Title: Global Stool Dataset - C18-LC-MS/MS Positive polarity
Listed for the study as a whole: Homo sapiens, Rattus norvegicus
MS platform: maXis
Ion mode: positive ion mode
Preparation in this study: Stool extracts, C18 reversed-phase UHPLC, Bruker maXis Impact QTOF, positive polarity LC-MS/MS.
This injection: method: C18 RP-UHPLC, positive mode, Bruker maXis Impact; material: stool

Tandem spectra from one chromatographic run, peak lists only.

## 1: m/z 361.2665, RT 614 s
Vs above 60% of base peak: [135.1146 149.1305]
S 25-60%: [109.1002 107.0853 121.0996 249.1804 361.2670 133.0987 163.1442 359.2907 177.1254 203.1764 95.0872 150.1311]

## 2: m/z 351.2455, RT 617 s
Vs above 60% of base peak: [351.2455]
M 5-25%: [184.0746 91.0505 179.0346 243.1406 135.1120 267.1144 223.0996 121.0027 164.9973 291.2251 145.1004 282.2774 186.1152]

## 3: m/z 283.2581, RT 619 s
Vs above 60% of base peak: [135.1133 149.1297 107.0833 121.0987]
S 25-60%: [163.1447 95.0847 153.1243 177.1597 97.0644 139.1089 109.1002 93.0686 111.0790 247.2348]

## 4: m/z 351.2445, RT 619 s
Vs above 60% of base peak: [351.2428]
M 5-25%: [135.1153 145.0999 219.2047 107.1066 334.2970 159.1163 107.0469 111.0424 171.0411 273.1378 196.1274 148.1204 164.1196]

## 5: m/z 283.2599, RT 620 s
Vs above 60% of base peak: [135.1137 107.0834 149.1288 121.0982]
S 25-60%: [163.1439 95.0843 111.0780 139.1083 109.0987 93.0682 177.1588 97.0631 97.0989]
M 5-25%: [111.1137]

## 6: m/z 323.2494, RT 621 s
Vs above 60% of base peak: [149.1292 135.1127]
S 25-60%: [111.0779 163.1439 111.1128 177.1563 121.0981 323.2483 107.0845 109.0987 265.2474 97.0610 139.1069 125.0944]

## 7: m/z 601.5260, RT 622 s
Vs above 60% of base peak: [283.2567 265.2465 247.2363]
M 5-25%: [266.2494 163.1435 153.1236 149.1286 284.2594 139.1083 135.1135 167.1387 181.1537 248.2393 177.1592]

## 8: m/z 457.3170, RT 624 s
Vs above 60% of base peak: [165.0867]
S 25-60%: [457.3154]
M 5-25%: [137.0918 166.0905]

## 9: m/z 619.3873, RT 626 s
Vs above 60% of base peak: [619.3871]
M 5-25%: [323.2458 319.2148 561.3856]
W below 5%: [320.2224 321.2321 327.2192 293.1981 348.2903 342.1704 135.1169 539.9926 562.3848 147.1099]

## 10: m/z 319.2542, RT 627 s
Vs above 60% of base peak: [113.0565]
S 25-60%: [95.0471]
M 5-25%: [131.0817 105.0667 145.0971 147.1123 117.0663 133.0970 119.0819 114.0595 139.0704 143.0807 107.0831 95.0828]

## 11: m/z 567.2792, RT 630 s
Vs above 60% of base peak: [567.2788]
M 5-25%: [508.2737]
W below 5%: [538.2350 323.2455 565.3184 552.2617 479.2362 494.2372 553.2585 539.2374 507.2607 508.3622 103.0367 331.1692]

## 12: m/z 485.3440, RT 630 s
Vs above 60% of base peak: [485.3467]
S 25-60%: [321.2640]
M 5-25%: [321.2073 322.2642 339.2140 119.0793 123.1127]
W below 5%: [208.0885 163.1401 206.1115 319.2403 177.1634 231.0543 482.3613]

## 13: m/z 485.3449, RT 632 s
Vs above 60% of base peak: [485.3441]
M 5-25%: [321.2642 322.2700 423.3448]
W below 5%: [163.1414 323.2757 203.1754 183.1144 221.1878 187.0639 189.1622 215.1754 164.1404 173.1274]

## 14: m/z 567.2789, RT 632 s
Vs above 60% of base peak: [567.2797]
M 5-25%: [508.2660]
W below 5%: [479.2351 552.2493 565.3133 509.2660 539.2617 165.0820 375.2114 281.2338 327.2183 161.1280 189.1207 540.2501]

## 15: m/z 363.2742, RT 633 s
Vs above 60% of base peak: [363.2744]
S 25-60%: [321.1965 361.2194]
M 5-25%: [268.2964 160.1158 324.2306 178.1189 182.1307 212.1152 96.0760 190.1278 122.1027 221.0189 329.1886]

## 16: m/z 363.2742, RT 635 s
Vs above 60% of base peak: [363.2741]
M 5-25%: [190.1303 307.1732 181.1196 325.1915 361.2158 201.1236 178.1203 187.0583 303.1817 179.1328 65.0764 109.0966 169.1147]

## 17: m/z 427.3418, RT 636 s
Vs above 60% of base peak: [165.0840]
M 5-25%: [166.0875 137.0910 205.1154 163.0684]
W below 5%: [149.0890 321.1982 191.0983 95.0820 427.3442]

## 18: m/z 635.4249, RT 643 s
Vs above 60% of base peak: [321.2246]
S 25-60%: [355.2003 337.1923 322.2261 373.2069]
M 5-25%: [337.2556 356.2020 357.2104 299.2410 339.2031 323.2346 335.2432 339.1789 635.4190]

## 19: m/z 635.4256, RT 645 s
Vs above 60% of base peak: [321.2241]
S 25-60%: [355.1981 322.2266]
M 5-25%: [337.1867 635.4313 299.2459 373.2073 356.2015 337.2552 338.1901 357.2182 133.0799 245.2143 339.2155]

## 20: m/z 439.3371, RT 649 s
Vs above 60% of base peak: [161.1235 133.0948 135.1089 149.1249 107.0816 227.1656 189.1526 245.1795 140.0619 119.0782 147.1091]
S 25-60%: [145.0942 121.0927 139.1076]

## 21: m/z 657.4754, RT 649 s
Vs above 60% of base peak: [321.2253]
M 5-25%: [322.2274 361.2537 359.2392]
W below 5%: [360.2423 362.2586]

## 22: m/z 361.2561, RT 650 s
Vs above 60% of base peak: [361.2555]
M 5-25%: [168.1095 198.1220 98.9723 200.1094 187.0523 337.2007 356.2012 343.2317 189.0584]
W below 5%: [287.1968 321.1669 355.2106 131.0521]

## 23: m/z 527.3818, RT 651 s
Vs above 60% of base peak: [198.1181 358.2467]
S 25-60%: [189.1133 358.7468]
M 5-25%: [207.1183 98.9710 377.2212 359.2537 177.1174 357.2405 378.2291 168.1097 401.1259 321.2643]

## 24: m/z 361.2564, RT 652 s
Vs above 60% of base peak: [361.2545]
M 5-25%: [98.9687 189.1129 199.1175 198.1149]
W below 5%: [168.1046 359.1428 355.1909 137.0975 163.1431 231.0902 359.2092 149.0808 176.0402]

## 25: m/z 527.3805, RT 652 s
Vs above 60% of base peak: [198.1171 358.2472]
S 25-60%: [358.7481 189.1124]
M 5-25%: [377.2199 359.2510 98.9721 378.2206 207.1218 200.1145 177.1131 335.2101 199.1226]
W below 5%: [360.2466]

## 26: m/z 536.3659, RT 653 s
Vs above 60% of base peak: [393.1897 321.2653]
S 25-60%: [395.1857 397.1938 123.1141 109.0948 245.0123 121.0913 131.0802 338.1812 392.1913 183.0227 235.0666 135.1101]

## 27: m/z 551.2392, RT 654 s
Vs above 60% of base peak: [551.2400]
S 25-60%: [523.2455]
M 5-25%: [524.2453 495.2506 451.2263 536.2113]
W below 5%: [496.2538 508.2214 522.2385 449.2106 537.2228 452.2271 463.1925 525.2522]

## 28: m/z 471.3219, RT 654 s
Vs above 60% of base peak: [471.3216]
M 5-25%: [321.2568 144.0703]
W below 5%: [469.2663 199.1084 423.2442 311.1039 335.6929 426.2429 153.1313 189.0437 283.1872 433.3043 453.3726]

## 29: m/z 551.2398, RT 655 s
Vs above 60% of base peak: [551.2399]
S 25-60%: [523.2452]
M 5-25%: [524.2489 495.2525 451.2295 536.2178 496.2550 450.2173]
W below 5%: [435.1971 507.2228 525.2513 508.2204 423.2339 463.1948]

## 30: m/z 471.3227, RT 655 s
Vs above 60% of base peak: [471.3220]
M 5-25%: [321.2642 468.2947 277.2023]
W below 5%: [469.2798 145.0983 161.1619 270.9173 279.2014 203.1683 173.1301 302.3261 162.0792 179.0648]
